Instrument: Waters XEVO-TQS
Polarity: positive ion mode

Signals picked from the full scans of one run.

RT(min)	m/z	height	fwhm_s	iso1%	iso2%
0.17	612.377	2.6e7	17	-	-
0.19	832.562	2.7e7	7	-	-
0.19	240.010	2.6e7	8	-	-
0.21	751.338	2.9e7	13	-	-
0.21	686.499	2.6e7	16	-	-
0.29	832.498	3.0e7	24	-	-
0.32	832.818	2.8e7	51	-	-
0.32	831.538	2.6e7	19	-	-
0.42	240.202	2.6e7	10	-	-
0.48	535.629	2.6e7	14	-	-
0.53	535.693	2.6e7	6	-	-
0.55	409.461	3.0e7	58	-	-
0.55	832.306	2.7e7	31	-	-
0.55	832.626	2.7e7	14	-	-
0.55	833.010	2.7e7	15	-	-
0.57	536.205	2.7e7	8	-	-
0.59	832.946	3.1e7	38	-	-
0.61	362.666	2.6e7	9	-	-
0.63	326.433	2.8e7	27	-	-
0.65	832.370	2.7e7	10	-	-
0.69	832.562	2.7e7	21	-	-
0.78	240.202	3.1e7	16	-	-
0.84	240.138	2.7e7	5	-	-
0.86	612.377	2.9e7	15	-	-
0.89	712.486	3.0e7	51	-	-
0.89	686.435	2.7e7	16	-	-
0.97	535.693	2.9e7	24	-	-
0.97	832.690	2.8e7	51	-	-
0.97	240.330	2.8e7	9	-	-
0.99	832.434	2.9e7	18	-	-
0.99	715.430	2.8e7	24	-	-
1.01	751.402	3.3e7	32	-	-
1.01	751.338	3.1e7	54	-	-
1.01	240.202	2.9e7	9	-	-
1.01	833.010	2.8e7	31	-	-
1.01	240.074	2.6e7	9	-	-
1.03	612.313	3.0e7	54	-	-
1.05	686.499	2.7e7	14	-	-
1.07	715.366	3.1e7	63	-	-
1.07	832.562	2.9e7	13	-	-
